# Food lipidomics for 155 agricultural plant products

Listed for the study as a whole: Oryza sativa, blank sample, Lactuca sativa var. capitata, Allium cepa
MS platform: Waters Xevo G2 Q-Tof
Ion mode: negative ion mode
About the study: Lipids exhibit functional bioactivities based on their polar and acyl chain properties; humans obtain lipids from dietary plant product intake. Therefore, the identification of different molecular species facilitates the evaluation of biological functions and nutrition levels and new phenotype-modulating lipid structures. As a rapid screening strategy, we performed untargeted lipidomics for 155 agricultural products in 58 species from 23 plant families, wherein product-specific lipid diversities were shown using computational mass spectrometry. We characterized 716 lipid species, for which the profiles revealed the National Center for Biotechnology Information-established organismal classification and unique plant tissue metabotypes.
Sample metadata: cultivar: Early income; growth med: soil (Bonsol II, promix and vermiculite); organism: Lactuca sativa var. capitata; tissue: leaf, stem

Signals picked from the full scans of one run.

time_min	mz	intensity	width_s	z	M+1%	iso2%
6.45	915.689	4.5e2	7	-	-	-
6.45	740.667	3.4e2	4	-	-	-
6.45	730.633	3.4e2	4	-	-	-
6.45	187.938	2.3e2	3	-	-	-
6.45	1063.710	2.1e2	5	-	-	-
6.46	1117.753	2.9e2	2	-	-	-
6.47	743.502	1.9e2	3	-	-	-
6.47	1070.762	3.0e2	7	-	-	-
6.48	197.802	1.9e2	3	-	-	-
6.48	1129.753	5.7e2	1	-	-	-
6.48	917.694	3.1e2	1	-	-	-
6.48	692.444	2.4e2	3	-	-	-
6.48	127.050	2.2e2	1	-	-	-
6.48	769.428	2.0e2	5	-	-	-
6.48	925.697	2.0e2	1	-	-	-
6.49	899.706	6.2e2	1	-	-	-
6.49	136.051	1.7e2	3	-	-	-
6.49	694.449	6.0e2	4	-	-	-
6.49	1095.776	4.4e2	2	-	-	-
6.49	938.530	3.7e2	3	-	-	-
6.49	195.815	3.1e2	2	-	-	-
6.49	1100.785	1.7e2	1	-	-	-
6.49	670.463	1.8e2	2	-	-	-
6.50	669.449	6.3e2	4	-	-	-
6.50	855.676	5.2e2	1	-	-	-
6.50	1034.778	3.8e2	2	-	-	-
6.50	1130.749	3.3e2	3	-	-	-
6.50	1094.767	3.2e2	1	-	-	-
6.50	765.612	3.0e2	3	-	-	-
6.50	909.707	2.3e2	3	-	-	-
6.51	938.551	4.2e2	2	-	-	-
6.51	885.685	4.9e2	2	-	-	-
6.51	873.690	2.0e2	2	-	-	-
6.51	764.622	4.6e2	2	-	-	-
6.51	1029.757	2.6e2	1	-	-	-
6.51	1094.796	2.0e2	2	-	-	-
6.51	146.879	2.0e2	4	-	-	-
6.51	698.496	1.8e2	3	-	-	-
6.52	900.702	3.7e2	4	-	-	-
6.52	846.704	3.7e2	2	-	-	-
6.52	137.013	3.5e2	2	-	-	-
6.52	691.436	3.1e2	1	-	-	-
6.52	113.003	2.3e2	2	-	-	-
6.52	678.523	2.2e2	3	-	-	-
6.52	1131.735	2.0e2	4	-	-	-
6.52	951.527	3.1e2	2	-	-	-
6.53	845.711	4.4e2	3	-	-	-
6.53	144.882	4.0e2	2	-	-	-
6.53	320.721	2.9e2	3	-	-	-
6.53	124.051	1.8e2	1	-	-	-
6.53	187.940	4.5e2	2	-	-	-
6.53	826.571	3.0e2	5	-	-	-
6.53	826.618	1.9e2	3	-	-	-
6.54	870.628	6.4e2	1	-	-	-
6.54	197.803	3.9e2	2	-	-	-
6.54	697.488	3.6e2	2	-	-	-
6.54	937.532	3.0e2	3	-	-	-
6.54	966.651	2.4e2	2	-	-	-
6.54	1442.929	2.0e2	4	-	-	-
6.54	911.699	1.8e2	2	-	-	-
6.54	764.610	6.1e2	5	-	-	-
6.54	891.664	2.8e2	2	-	-	-
6.55	694.451	5.7e2	3	-	-	-
6.55	670.441	4.1e2	1	-	-	-
6.55	1094.771	3.5e2	2	-	-	-
6.56	899.707	6.2e2	2	-	-	-
6.56	673.475	3.5e2	3	-	-	-
6.56	199.806	2.8e2	3	-	-	-
6.56	182.842	1.8e2	3	-	-	-
6.56	134.032	2.8e2	2	-	-	-
6.56	915.689	2.5e2	4	-	-	-
6.57	871.633	2.2e2	3	-	-	-
6.57	1441.913	1.9e2	2	-	-	-
6.57	1059.784	6.2e2	2	-	-	-
6.58	106.043	2.1e2	2	-	-	-
6.58	1057.802	6.6e2	3	-	-	-
6.58	1031.789	6.3e2	2	-	-	-
6.58	320.719	1.8e2	2	-	-	-
6.59	1443.942	4.9e2	3	-	-	-
6.59	763.606	3.4e2	3	-	-	-
6.59	757.662	5.5e2	4	-	-	-
6.59	1059.800	4.6e2	2	-	-	-
6.59	692.442	3.4e2	2	-	-	-
6.59	1060.788	3.3e2	4	-	-	-
6.59	791.413	1.6e2	3	-	-	-
6.60	1032.780	3.8e2	2	-	-	-
6.60	791.423	1.6e2	3	-	-	-
6.60	1445.934	4.3e2	2	-	-	-
6.60	916.703	4.3e2	6	-	-	-
6.60	670.456	3.8e2	5	-	-	-
6.60	842.594	2.9e2	3	-	-	-
6.60	905.704	2.1e2	2	-	-	-
6.60	142.880	1.9e2	2	-	-	-
6.61	1020.775	3.6e2	1	-	-	-
6.61	465.460	2.5e2	2	-	-	-
6.61	691.430	4.1e2	2	-	-	-
6.61	731.653	3.3e2	4	-	-	-
6.61	543.528	2.4e2	3	-	-	-
6.61	1443.930	7.1e2	4	-	-	-
6.61	542.533	6.8e2	6	1	55	-
6.61	672.470	4.5e2	3	-	-	-
6.61	769.444	3.2e2	2	-	-	-
6.61	952.524	3.0e2	2	-	-	-
6.61	765.611	2.9e2	5	-	-	-
6.61	144.877	2.3e2	3	-	-	-
6.62	195.813	4.8e2	7	-	-	-
6.62	137.006	2.7e2	2	-	-	-
6.62	1085.762	1.8e2	1	-	-	-
6.62	1441.897	1.8e2	1	-	-	-
6.62	937.535	5.2e2	4	1	92	92
6.62	1019.771	3.5e2	3	-	-	-
6.62	627.561	3.2e2	4	-	-	-
6.62	1060.763	2.8e2	3	-	-	-
6.63	617.540	4.4e2	4	-	-	-
6.63	1059.795	3.7e2	2	-	-	-
6.63	1020.788	3.6e2	1	-	-	-
6.63	793.430	2.9e2	4	-	-	-
6.63	1006.792	2.1e2	2	-	-	-
6.63	732.641	1.9e2	3	-	-	-
6.63	772.669	1.7e2	1	-	-	-
6.63	877.672	4.2e2	5	1	60	72
6.63	730.655	3.0e2	2	-	-	-
6.63	182.839	2.1e2	1	-	-	-
6.64	697.478	5.3e2	2	-	-	-
6.64	219.842	1.6e2	3	-	-	-
6.64	774.671	3.5e2	4	-	-	-
6.64	618.562	2.5e2	4	-	-	-
6.64	148.051	2.2e2	1	-	-	-
6.64	733.638	2.2e2	2	-	-	-
6.65	782.692	3.9e2	3	-	-	-
6.65	736.684	2.9e2	2	-	-	-
6.65	1020.775	2.7e2	2	-	-	-
6.65	917.695	2.4e2	2	-	-	-
6.65	915.684	2.3e2	2	-	-	-
6.66	1085.783	4.5e2	2	-	-	-
6.66	758.461	2.2e2	2	-	-	-
6.66	1059.805	4.9e2	2	-	-	-
6.66	1083.823	1.8e2	2	-	-	-
6.66	799.676	5.1e2	3	-	-	-
6.66	670.450	3.7e2	6	-	-	-
6.67	773.672	3.6e2	2	-	-	-
6.67	673.477	3.4e2	1	-	-	-
6.67	142.884	2.8e2	3	-	-	-
6.67	952.525	2.6e2	1	-	-	-
6.67	1445.929	2.6e2	3	-	-	-
6.67	187.944	1.6e2	2	-	-	-
6.67	1085.801	4.1e2	3	-	-	-
6.67	451.452	3.2e2	4	-	-	-
6.67	144.882	3.1e2	2	-	-	-
6.67	1086.773	2.0e2	2	-	-	-
6.68	783.703	2.9e2	2	-	-	-
6.68	134.036	2.0e2	2	-	-	-
6.69	914.702	6.3e2	2	1	32	-
6.69	800.693	1.9e2	2	-	-	-
6.69	842.609	1.8e2	2	-	-	-
6.69	148.052	1.6e2	3	-	-	-
6.69	793.426	4.1e2	1	-	-	-
6.69	1057.784	3.3e2	2	-	-	-
6.69	879.679	2.1e2	2	-	-	-
6.69	802.623	1.7e2	2	-	-	-
6.70	696.473	6.5e2	7	-	-	-
6.70	1086.803	2.8e2	1	-	-	-
6.70	322.719	3.0e2	1	-	-	-
6.70	939.717	1.8e2	2	-	-	-
6.70	824.539	1.7e2	4	-	-	-
6.71	938.545	5.9e2	3	-	-	-
6.71	834.646	2.6e2	1	-	-	-
6.71	916.675	2.4e2	2	-	-	-
6.71	829.647	2.0e2	3	-	-	-
6.71	791.421	2.9e2	2	-	-	-
6.72	848.597	3.3e2	3	-	-	-
6.72	673.472	2.8e2	5	-	-	-
6.72	1009.780	2.5e2	2	-	-	-
6.72	142.879	3.6e2	2	-	-	-
6.72	106.040	2.7e2	3	-	-	-
6.72	755.448	1.7e2	1	-	-	-
6.73	951.507	5.5e2	2	-	-	-
6.73	939.530	4.6e2	3	-	-	-
6.73	197.809	3.6e2	9	-	-	-
6.73	913.708	3.4e2	1	-	-	-
6.73	826.561	3.3e2	4	-	-	-
6.73	793.444	2.8e2	1	-	-	-
6.73	931.703	2.0e2	1	-	-	-
6.73	939.573	5.0e2	2	-	-	-
6.73	915.712	2.6e2	2	-	-	-
6.73	156.897	2.2e2	3	-	-	-
6.73	123.057	2.0e2	1	-	-	-
6.74	1444.950	4.1e2	2	-	-	-
6.74	1034.787	3.3e2	1	-	-	-
6.74	320.720	2.7e2	3	-	-	-
6.74	1008.788	4.2e2	2	-	-	-
6.75	691.447	3.7e2	3	-	-	-
6.75	756.466	3.5e2	1	-	-	-
6.75	187.945	2.7e2	1	-	-	-
6.75	144.880	2.4e2	3	-	-	-
6.75	1441.917	1.8e2	1	-	-	-
6.75	794.443	1.8e2	2	-	-	-
6.75	802.565	1.7e2	4	-	-	-
6.76	195.814	5.0e2	1	-	-	-
6.76	124.051	2.8e2	2	-	-	-
